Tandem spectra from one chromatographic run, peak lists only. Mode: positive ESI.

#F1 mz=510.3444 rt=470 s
119.0874 7
157.1029 6
160.1081 7
165.0880 7
207.0969 6
222.0462 6
233.1149 6
235.0955 6
265.9638 6
271.0665 6
309.1564 7
323.1857 7
394.2500 5
401.4090 10
423.3271 6
429.2924 11
451.3210 7
465.3438 7
466.3138 5
467.3521 16
468.2008 7
468.3644 14
495.3509 6
507.3703 12
507.4352 7
508.4171 8
510.3419 100

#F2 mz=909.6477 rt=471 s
146.9804 3
152.1259 3
158.9617 5
198.9808 3
247.1935 4
255.1031 3
306.1432 3
353.1870 3
421.2240 4
447.3399 4
477.2938 4
477.3575 4
490.1472 4
490.3542 5
597.4000 3
611.3914 4
615.4109 7
628.3953 4
629.4042 9
671.4788 3
904.6024 3
905.5926 4
905.6821 5
906.5903 4
906.6367 4
907.6077 9
907.7014 6
909.6489 100

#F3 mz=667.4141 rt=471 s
97.1057 8
106.0195 8
203.1357 8
265.1411 8
267.1459 8
313.2857 8
319.1805 8
345.2309 8
353.2240 10
361.2524 8
403.2523 8
415.2012 11
449.3425 7
516.8411 8
548.6003 11
567.6992 8
589.8431 8
599.4310 100
600.4345 47
601.4306 9
602.4226 14
621.4138 25
622.4140 9
663.4751 14
664.4513 10
664.4838 13
665.4936 52
665.5680 10

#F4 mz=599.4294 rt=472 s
137.1015 16
163.1445 12
187.1566 14
191.1590 14
203.1300 11
215.1902 12
227.0675 11
249.1106 21
259.0630 11
261.1573 15
275.1846 12
297.8773 11
317.1714 17
319.1971 25
329.2559 11
333.2151 13
345.2066 34
346.2000 17
411.3548 12
491.2838 15
511.3405 11
521.0721 15
532.3535 13
579.3809 11
597.4164 18
597.4545 13
597.8630 11
599.4264 100

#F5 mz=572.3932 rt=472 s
62.0816 11
132.8783 11
148.1132 11
149.0925 11
202.1230 28
204.1345 11
220.1305 17
230.1184 12
248.1282 17
261.1102 22
265.1378 13
266.1389 20
267.1394 12
277.1376 10
311.2792 10
317.1696 24
318.6940 11
318.9496 12
319.2041 17
330.1405 14
337.1287 10
399.2809 10
400.2444 18
460.2633 21
512.3715 20
513.3649 12
569.3616 11
572.3964 100

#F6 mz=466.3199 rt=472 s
64.8827 12
99.0415 10
129.9808 10
155.0991 15
156.0705 13
157.0383 10
163.9124 12
175.1530 10
201.0072 13
212.1411 13
215.1056 9
217.2282 11
221.1378 10
231.0552 10
240.1597 12
243.2264 15
263.1631 16
265.9641 19
283.1049 13
317.0631 10
333.1970 10
403.1964 10
425.3457 10
427.3288 13
448.7779 16
463.3433 11
463.3989 11
466.3171 100

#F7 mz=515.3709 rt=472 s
47.0275 10
50.9702 9
98.1097 10
115.0750 12
143.1105 8
157.0883 9
176.0782 11
189.0864 7
191.0987 9
195.1055 10
200.1399 11
233.1145 100
234.1214 17
235.0869 7
235.1320 13
251.1298 7
259.1471 11
261.1526 13
262.1568 19
276.9393 11
305.2505 10
315.1648 7
363.2929 7
369.7149 7
382.8020 7
449.3430 7
513.4177 14
515.3682 37

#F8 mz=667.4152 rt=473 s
123.0434 6
152.1162 7
191.1125 6
211.0941 7
307.1882 7
318.1514 6
333.1901 7
353.1874 7
353.2245 9
354.2347 6
409.2624 10
415.2094 9
439.7544 6
527.3738 6
599.4290 100
599.5156 10
600.4367 52
601.4406 10
603.4257 9
603.6520 6
621.4081 11
622.1191 6
622.4145 9
630.0753 7
663.4412 10
663.5349 6
664.4799 16
665.4977 62

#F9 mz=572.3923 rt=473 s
105.0712 12
124.1112 12
175.1348 12
202.1264 21
204.1035 15
217.0731 12
220.1295 19
221.1202 17
225.0794 13
233.1123 13
248.1316 24
291.1209 13
293.1660 12
297.1367 13
315.1542 20
317.1706 31
318.1725 20
319.1488 20
319.1879 20
348.1269 17
364.2979 13
460.2673 20
504.3324 12
512.3663 17
545.2971 14
553.4204 12
558.8790 15
572.3929 100

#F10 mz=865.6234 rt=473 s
125.0967 3
129.9877 5
175.7933 3
209.1140 3
211.0970 3
223.1029 3
226.9513 4
233.0668 3
233.0911 3
249.1596 3
259.1593 3
265.1446 3
432.3135 3
443.3145 4
476.4171 3
507.3781 3
569.3355 4
570.3514 3
599.3912 3
700.6666 3
749.3902 3
796.9028 3
830.5789 3
834.8309 3
861.6356 5
862.5764 5
863.5866 5
865.6233 100

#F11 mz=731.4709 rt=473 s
163.1116 12
227.1235 16
249.1121 55
250.1103 14
265.1413 13
267.1624 12
289.1551 12
307.1582 12
331.1858 16
333.1973 11
402.2390 16
431.2810 11
433.2260 15
447.2667 18
475.2299 24
483.3520 13
505.3460 14
531.3909 11
533.3822 12
543.3620 33
544.3490 11
591.4191 12
599.4307 33
600.4315 13
665.4907 11
728.5187 27
729.5208 23
731.4697 100

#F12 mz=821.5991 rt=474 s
121.0662 3
140.0440 4
153.0324 3
226.9572 3
257.1146 3
298.2105 3
313.2792 3
333.1643 3
337.2312 3
345.2167 3
349.1693 3
351.0529 3
356.3109 3
373.1909 3
406.2370 4
478.3610 4
543.3342 3
547.3961 3
561.3257 3
563.3549 5
599.4252 3
687.4156 3
694.6316 3
775.5423 4
817.5857 4
818.1891 3
819.5702 8
821.5951 100

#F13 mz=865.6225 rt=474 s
107.0520 9
164.1163 8
177.0928 9
200.9453 9
226.9507 12
227.1306 8
351.2020 10
360.3084 8
385.3233 8
390.0138 8
407.2031 8
483.2751 10
569.3282 11
607.3507 9
613.4093 8
640.4096 8
648.0865 9
665.5110 8
747.5676 9
762.5007 9
815.0825 12
861.6100 8
862.2519 8
862.5705 17
862.5827 9
863.5618 14
863.6085 20
865.6200 100

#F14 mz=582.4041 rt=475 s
170.9001 2
171.0925 2
179.1230 2
226.9500 3
233.1154 4
235.2150 2
239.2394 3
261.1502 2
276.8632 2
289.2477 2
291.1582 2
338.1045 3
385.2243 3
393.4221 2
397.3762 2
419.2003 2
456.3716 2
510.3251 2
512.3351 2
515.3701 3
516.3710 4
517.3897 7
546.8951 2
553.3969 2
579.4110 8
580.3853 2
580.4450 5
582.4036 100

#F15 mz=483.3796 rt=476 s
98.9703 6
128.8249 5
151.0682 4
151.0877 3
158.9479 3
177.9564 5
202.8920 5
222.1235 3
224.1017 5
263.1663 4
265.1961 3
283.0614 4
283.1484 4
283.1718 5
332.1125 2
336.2055 3
356.1079 6
362.2703 3
368.1447 4
374.2263 8
382.4126 5
388.0484 5
435.2452 3
450.3420 3
477.3893 2
480.3701 4
481.3718 7
483.3783 100

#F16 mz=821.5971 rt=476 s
124.9343 8
134.9423 9
175.0346 8
249.1011 10
273.1826 8
275.2110 8
401.2620 9
443.3084 10
471.2871 8
479.3618 12
481.3076 9
483.3889 9
493.3530 10
495.7764 8
513.3478 8
565.3589 10
570.9017 8
582.4098 16
593.3753 8
609.3043 8
711.9276 8
718.9965 8
786.5284 8
817.5345 14
819.4510 8
819.5616 11
820.0153 8
821.5914 100

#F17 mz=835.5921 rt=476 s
97.1038 6
158.9621 10
171.1002 5
211.0959 10
212.0947 5
226.9530 29
297.1158 5
317.2082 5
321.1766 6
346.3442 5
347.1922 5
353.2302 24
354.2265 8
362.9257 6
430.9146 6
505.3619 19
579.3488 16
580.3383 5
599.4246 5
647.4811 11
648.4815 11
717.4768 7
773.4884 7
804.1091 5
817.5864 6
831.6238 6
833.5728 13
835.5910 100

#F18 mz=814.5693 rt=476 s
119.0832 2
166.7967 2
205.1187 2
220.1098 2
226.9495 2
233.0665 2
265.9544 2
266.0290 2
360.8820 2
365.1204 2
375.2195 2
441.2898 2
456.8599 2
469.3234 2
477.3533 4
504.4033 2
517.3972 3
533.3770 2
563.3421 3
697.2539 2
776.6273 2
810.5841 2
811.5554 5
811.5998 2
812.5579 2
812.5792 3
812.6377 2
814.5665 100

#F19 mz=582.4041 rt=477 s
213.1154 1
226.9590 1
269.2791 1
285.1295 1
307.2403 1
331.1566 1
422.7701 1
443.3082 1
448.2979 1
466.1084 1
479.3685 1
509.8219 1
514.9849 1
515.3414 1
515.3723 1
517.3766 1
531.2072 1
545.3640 1
565.7064 1
574.5092 1
575.1957 1
579.3129 1
579.4236 2
580.4227 1
582.4031 100

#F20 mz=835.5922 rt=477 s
54.0683 6
133.1053 6
158.9651 16
171.1003 9
212.0968 6
219.0634 7
226.9538 12
227.1283 9
235.1645 8
269.1192 7
275.1484 7
313.2767 6
336.2385 6
341.2325 9
353.2288 18
354.2332 11
361.2676 7
505.3439 16
507.3749 7
579.3484 18
647.4821 18
649.4883 8
701.4479 8
831.1286 7
832.5639 10
832.5969 7
833.5667 21
835.5868 100

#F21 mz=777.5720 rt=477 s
110.9528 4
141.0716 4
164.9145 4
181.1218 4
231.0522 4
241.1006 4
261.1398 4
282.1556 4
317.1765 4
323.1884 4
337.1042 4
357.1996 4
385.1397 4
419.2513 4
433.2854 4
434.3333 4
434.9427 4
437.2224 6
448.3063 4
473.3098 4
474.3660 4
621.4344 5
718.4957 4
765.7875 5
773.5380 9
774.0283 4
775.5368 20
777.5669 100

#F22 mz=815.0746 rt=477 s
158.9655 5
185.1638 3
226.9545 5
234.1243 3
269.9648 3
292.8333 3
344.2640 3
351.1743 3
414.1546 3
445.3345 3
474.3574 3
483.2730 3
645.4340 3
679.5260 3
721.0987 3
751.4161 4
787.6278 3
793.7226 3
806.9257 3
807.2686 3
811.2471 3
811.4999 6
811.5505 7
811.5886 5
812.5644 4
812.6149 6
813.5413 8
815.0724 100

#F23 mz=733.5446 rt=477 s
77.0746 2
148.0891 2
163.1064 2
207.1487 2
210.1100 3
223.0898 3
235.1325 2
267.1330 2
291.0597 3
291.1181 2
335.1915 2
360.2440 2
363.2386 2
379.2453 2
401.2287 2
402.2280 5
402.2946 2
449.2997 2
461.3253 3
564.7136 2
682.9775 2
722.7181 2
729.6428 2
730.5060 2
731.4787 3
731.5164 4
731.7324 2
733.5440 100

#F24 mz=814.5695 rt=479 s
78.0973 2
136.0693 2
190.0933 2
226.9508 3
259.1713 2
263.1367 2
265.9667 2
266.9373 2
323.1711 2
349.2025 2
352.2115 2
377.1878 2
475.3180 2
501.3369 2
517.3885 2
533.3660 2
628.4470 2
629.4651 2
648.5958 2
659.4468 2
667.1352 2
680.4623 2
796.2042 2
806.0425 2
811.5181 3
811.5742 2
812.5786 2
814.5670 100

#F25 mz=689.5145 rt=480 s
181.9355 3
194.1197 3
207.2451 3
215.0639 3
252.8774 3
267.1198 3
282.1043 3
313.0100 3
329.1765 3
335.1816 4
361.1413 3
361.2378 12
362.2305 3
389.2466 3
407.2394 3
431.2164 3
433.3207 4
485.2707 3
533.3198 3
533.3614 4
534.7719 3
605.4304 3
640.9299 3
675.4548 3
686.4500 5
686.5549 4
687.4664 8
689.5131 100

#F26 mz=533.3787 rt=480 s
109.0669 4
123.0825 4
135.1197 4
197.9675 4
200.9528 4
209.1445 5
249.1053 10
266.8036 5
268.1566 6
270.9021 4
275.1340 5
280.1571 4
281.1232 4
323.9324 7
328.2234 4
328.7892 5
331.2421 4
334.2673 4
351.2711 4
466.3640 4
475.3953 4
479.5449 5
493.3599 5
516.3599 4
519.8813 4
531.3542 11
531.4176 8
533.3779 100

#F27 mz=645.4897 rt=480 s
120.0656 2
153.0932 2
158.9573 2
191.1005 2
209.0267 2
219.1218 2
220.0618 2
226.9573 2
277.1299 2
313.1754 2
315.1562 4
347.2167 3
348.2203 6
360.2387 2
363.2073 4
384.3891 2
388.2154 3
389.1720 2
469.3792 2
509.3034 2
509.4022 2
559.3934 2
611.9554 2
617.7442 2
642.4609 6
643.4079 4
643.4650 21
645.4883 100

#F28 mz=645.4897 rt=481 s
93.0650 3
120.9677 2
121.1274 3
123.0434 2
135.0048 3
197.9823 3
209.0860 2
223.0730 3
303.1100 2
305.1109 2
320.8560 2
333.0519 2
347.2199 7
361.2295 2
363.2165 5
388.2014 3
392.2159 3
449.3427 3
488.2869 3
507.4136 3
520.3915 2
527.0401 3
552.9897 2
583.6296 2
621.9848 2
642.4315 3
643.4641 10
645.4910 100

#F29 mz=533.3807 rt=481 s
107.0890 5
129.0078 5
152.1112 4
173.0226 4
191.1041 5
209.1225 4
237.1125 7
247.0842 4
249.1068 5
265.9664 8
277.1303 4
279.1480 5
280.1084 4
280.1617 5
296.8624 6
319.7990 4
376.3088 4
381.9813 4
383.2843 4
402.3105 5
431.2665 4
485.3561 5
487.3207 4
493.3841 4
495.3340 8
531.1522 4
531.3685 8
533.3797 100

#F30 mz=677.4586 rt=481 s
150.8166 6
155.1032 6
209.0760 7
226.9545 6
229.8357 7
233.0970 6
241.1090 7
249.1358 9
265.9821 6
291.1581 6
361.2273 7
365.1334 12
392.2513 6
411.2138 7
419.2350 7
420.2512 7
421.2227 13
439.0122 7
457.3366 7
484.3753 10
489.3520 12
505.3491 10
615.5051 7
674.4705 13
674.5289 11
675.4590 12
675.4952 24
677.4550 100

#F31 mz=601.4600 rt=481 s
129.9899 3
130.1577 3
158.9680 3
161.0482 3
164.8992 3
226.1187 3
233.0368 3
248.0760 4
319.1938 3
330.7479 3
343.2169 3
345.2016 20
346.2121 4
349.2444 3
363.1750 3
369.2025 3
406.2648 3
483.3823 3
489.3641 4
504.0374 3
533.3766 6
533.3873 3
535.4048 5
537.3848 3
596.1917 3
596.9520 3
599.4349 8
601.4614 100

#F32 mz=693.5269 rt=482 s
107.0869 14
137.0992 13
158.9580 23
159.1235 13
211.1056 18
213.1822 14
217.0825 13
226.9451 18
245.1375 14
259.1111 14
267.1275 20
293.1446 17
318.7935 14
353.2357 13
360.9162 13
394.9695 14
407.2193 15
408.2231 19
410.2506 13
419.2408 17
434.2416 20
580.3483 15
587.0214 18
660.6249 16
660.9674 17
690.5093 35
691.4953 49
693.5185 100

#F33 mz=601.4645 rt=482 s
64.9789 3
79.0070 3
115.0558 3
129.9878 3
149.0126 3
158.9708 3
161.0910 3
161.9050 3
162.1379 3
162.9517 3
193.1523 3
223.1386 3
224.1378 4
233.1124 3
265.9641 5
298.1729 3
317.1644 5
321.1771 3
331.6783 3
345.2058 12
345.2419 5
346.2053 3
361.2378 3
487.2817 3
534.3821 7
598.4522 3
599.4442 14
601.4653 100

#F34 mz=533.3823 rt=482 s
97.0961 3
155.8224 3
158.9582 3
223.1369 8
224.1318 6
231.1039 3
249.1182 4
251.1268 3
260.3196 3
265.9580 4
274.2029 3
277.1479 3
278.1652 4
335.2078 3
347.8934 4
363.1982 3
377.1738 3
377.2202 3
401.3145 3
402.3628 3
434.7814 3
460.2288 4
474.8041 4
493.3538 3
515.3781 3
530.6487 3
531.4507 4
533.3792 100

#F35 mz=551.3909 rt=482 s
107.0850 10
161.1342 7
163.0710 7
184.2154 7
191.1841 10
209.0508 7
219.2349 7
239.1225 16
249.1580 8
288.1599 9
295.1555 9
296.3357 6
297.1677 6
310.3016 8
323.1902 8
335.1714 8
337.2095 7
412.1543 10
437.3352 7
478.3768 8
506.3800 6
517.8730 8
520.2878 8
525.8544 11
533.2952 7
549.4156 16
549.4702 8
551.3938 100

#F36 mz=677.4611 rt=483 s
125.0545 11
149.0539 13
149.1024 11
151.0806 12
158.9607 13
183.0917 12
205.1133 13
211.0944 13
227.1348 15
317.1698 18
317.2077 13
335.2135 13
339.1842 13
365.1395 25
403.2608 12
414.2724 14
417.2291 29
419.1842 12
419.3023 14
421.2207 16
475.3221 18
484.7654 12
505.3482 19
519.4117 18
674.4735 18
675.4569 31
675.5316 21
677.4610 100

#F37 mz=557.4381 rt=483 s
125.0856 2
145.1014 3
175.9542 2
208.0744 2
226.9599 2
249.1095 3
259.9507 2
261.1159 2
267.1560 2
285.1869 2
294.9301 2
302.1689 2
302.2074 3
303.1622 2
317.1709 2
319.1864 3
324.7614 3
332.1275 2
357.0472 2
359.3656 3
423.1550 2
441.2278 2
447.2464 3
461.8085 2
526.4839 2
553.8749 2
555.4003 4
557.4397 100

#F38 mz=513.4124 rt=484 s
155.0707 4
158.9677 3
166.2115 4
177.0130 3
193.7740 3
225.8940 4
226.9511 3
229.0762 4
233.1026 4
235.1331 9
261.1546 4
270.2747 3
283.2718 3
284.0287 3
285.1491 3
360.8853 4
365.1437 3
367.7970 5
374.1702 4
427.2253 3
452.7372 4
461.2987 3
471.5498 3
483.3480 4
484.3684 3
499.3657 3
511.3777 5
513.4099 100

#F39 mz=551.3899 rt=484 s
92.0165 13
139.1110 12
142.0700 11
149.0631 11
163.1125 10
171.0999 11
213.1847 14
219.1694 11
229.8985 9
234.8607 11
239.1228 34
240.1328 16
245.2647 9
273.1461 10
273.1691 10
278.1411 10
296.1530 19
311.1921 10
318.0725 10
389.2552 12
463.0258 10
485.3245 10
548.5366 12
548.9186 11
549.3544 34
549.4083 31
551.3876 100

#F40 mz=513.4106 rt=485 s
84.0405 6
158.9661 6
183.1015 4
183.1284 3
198.2250 5
226.9528 3
229.0065 3
235.1285 5
249.1630 3
255.1562 5
261.1403 5
261.1756 4
264.9167 4
269.0399 4
301.2146 5
304.2905 4
311.1307 3
311.1764 3
354.0533 5
401.1093 5
433.3499 5
470.4829 3
475.0444 3
483.3892 4
492.3801 3
506.8026 5
511.3958 6
513.4126 100

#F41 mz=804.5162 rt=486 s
158.9628 11
179.0770 12
185.1333 14
208.1135 11
226.9494 31
283.1574 12
305.0923 11
315.2763 13
335.2077 12
369.2660 12
415.2828 11
427.2952 12
491.3800 11
492.3601 11
519.2871 11
530.3942 12
547.3457 14
549.3255 16
600.4648 12
647.4746 17
736.5291 100
737.5276 65
738.5504 21
786.0461 12
800.5510 11
801.5624 26
802.0941 20
804.5266 16

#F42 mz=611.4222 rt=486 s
203.1859 4
217.0809 8
227.9501 3
313.2283 4
316.1597 3
333.1559 4
333.1885 3
337.2188 4
341.0529 3
355.2741 4
359.1839 4
365.1374 5
395.3870 4
477.3616 3
480.1942 4
547.3984 3
567.4603 3
586.7156 3
591.4454 3
593.1150 4
599.3738 4
607.4418 4
608.4576 4
609.4150 5
609.4545 7
609.7298 4
609.8963 3
611.4225 100

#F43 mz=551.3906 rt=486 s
78.0550 50
154.9713 44
189.1347 38
195.0823 37
199.0069 37
199.1472 35
201.1615 45
205.1636 43
240.0849 39
265.1433 46
265.9563 38
280.2604 35
407.2137 38
413.2834 39
415.2744 71
418.2707 38
460.1497 38
482.9958 49
517.1060 39
518.5042 43
545.3360 49
547.4137 39
548.3948 35
549.3813 58
549.8077 44
551.3849 100

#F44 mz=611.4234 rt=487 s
130.0851 2
150.0653 2
164.1365 2
166.0298 2
176.0648 2
177.1165 2
214.2345 2
233.0544 2
233.1182 2
270.9916 2
303.0095 2
319.1947 2
320.1867 2
345.1986 2
353.2431 2
449.2329 2
542.3885 2
543.6304 2
545.4235 2
551.3756 2
557.8353 2
576.8946 2
607.9603 3
608.4457 3
609.2799 2
609.4347 7
609.4981 2
611.4242 100

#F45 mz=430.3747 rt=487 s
91.0528 29
92.0739 26
105.0693 47
107.0835 47
109.1012 50
117.0706 29
123.1260 27
133.0638 31
135.0810 35
145.0996 42
157.1007 49
158.9621 29
159.1149 27
163.1125 57
173.1305 26
175.1125 60
183.1190 53
189.1676 48
201.1263 46
214.1646 28
229.1554 27
239.1767 40
253.1928 58
342.3222 26
394.3550 30
411.3572 85
412.3583 26
430.3734 100

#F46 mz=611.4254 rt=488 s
175.0746 1
182.0907 1
226.9603 1
242.9264 1
268.1487 1
311.2029 1
335.2264 1
337.2063 1
343.2989 1
413.3710 1
414.3014 1
507.7913 1
542.9413 1
543.3306 1
560.9598 1
574.4153 1
597.6216 1
604.2756 1
607.3149 1
608.4095 1
608.4609 1
608.5374 1
608.7468 1
609.4260 2
609.4362 1
609.4557 1
609.5142 1
611.4269 100

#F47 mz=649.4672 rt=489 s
127.0726 12
184.1048 13
211.0971 28
228.1267 12
241.0977 12
245.8730 13
252.8724 12
270.2297 13
323.1901 12
337.1065 12
347.2260 12
348.2202 27
363.2118 18
364.1461 12
377.2548 13
381.1193 16
389.2289 13
391.2429 24
393.2263 13
489.3636 20
505.3708 14
611.9313 22
612.4270 50
612.9209 25
613.4057 13
646.4798 17
647.4663 49
649.4655 100

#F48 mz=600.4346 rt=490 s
115.1105 24
117.0889 15
123.0413 15
123.8897 15
158.9656 15
173.1563 41
183.1078 15
214.1591 29
218.1233 14
226.9475 33
233.1074 17
245.2903 16
317.1686 58
318.1703 18
333.1644 23
345.2039 100
346.2052 23
347.1889 18
365.1420 20
387.2776 17
429.2929 16
485.3565 16
533.7869 15
543.4012 17
565.3333 15
596.9110 17
598.4448 23
600.4364 31

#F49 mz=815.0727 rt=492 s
158.9638 2
187.1118 2
210.0841 2
214.1735 2
365.1410 5
391.2203 2
401.2465 2
444.2443 2
471.3538 2
472.3503 2
532.3997 2
543.0885 2
573.4280 2
583.8798 2
649.4515 2
659.3481 2
691.4226 2
701.4984 2
749.4118 2
749.5678 2
777.9309 2
807.6866 2
809.1136 2
811.5575 4
812.5490 2
812.6068 2
813.5589 6
815.0732 100

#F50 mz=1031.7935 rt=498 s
70.9262 9
156.9487 9
158.9631 12
184.1047 9
211.7794 9
226.9537 13
233.0667 9
233.1125 46
234.1180 11
235.1299 36
253.1538 9
288.7304 11
295.3022 10
310.6903 9
362.9286 10
365.1305 10
443.2009 9
517.3874 100
518.3834 27
519.3999 25
535.4056 11
537.3941 24
538.4201 12
543.3990 11
1027.6731 11
1028.7069 15
1029.7285 16
1029.8126 10

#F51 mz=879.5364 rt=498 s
102.8838 4
132.9586 4
226.1277 4
226.9483 15
265.9637 4
365.1360 100
366.1389 15
367.1384 5
367.1654 6
368.1325 4
401.9339 5
430.9247 5
469.9201 5
517.3785 7
537.4039 23
538.3973 9
539.3871 4
715.8919 5
747.5159 4
809.5856 5
815.0940 4
870.5634 4
875.6227 5
876.5798 8
876.6296 5
877.0881 4
877.5798 5
877.6294 6

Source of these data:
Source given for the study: Homo sapiens
Mass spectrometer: maXis
Study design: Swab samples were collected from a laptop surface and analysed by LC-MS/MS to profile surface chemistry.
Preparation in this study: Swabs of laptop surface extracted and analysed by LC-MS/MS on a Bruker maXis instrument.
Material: laptop surface swab
Setting: laptop surface
Study: laptop v3
MassIVE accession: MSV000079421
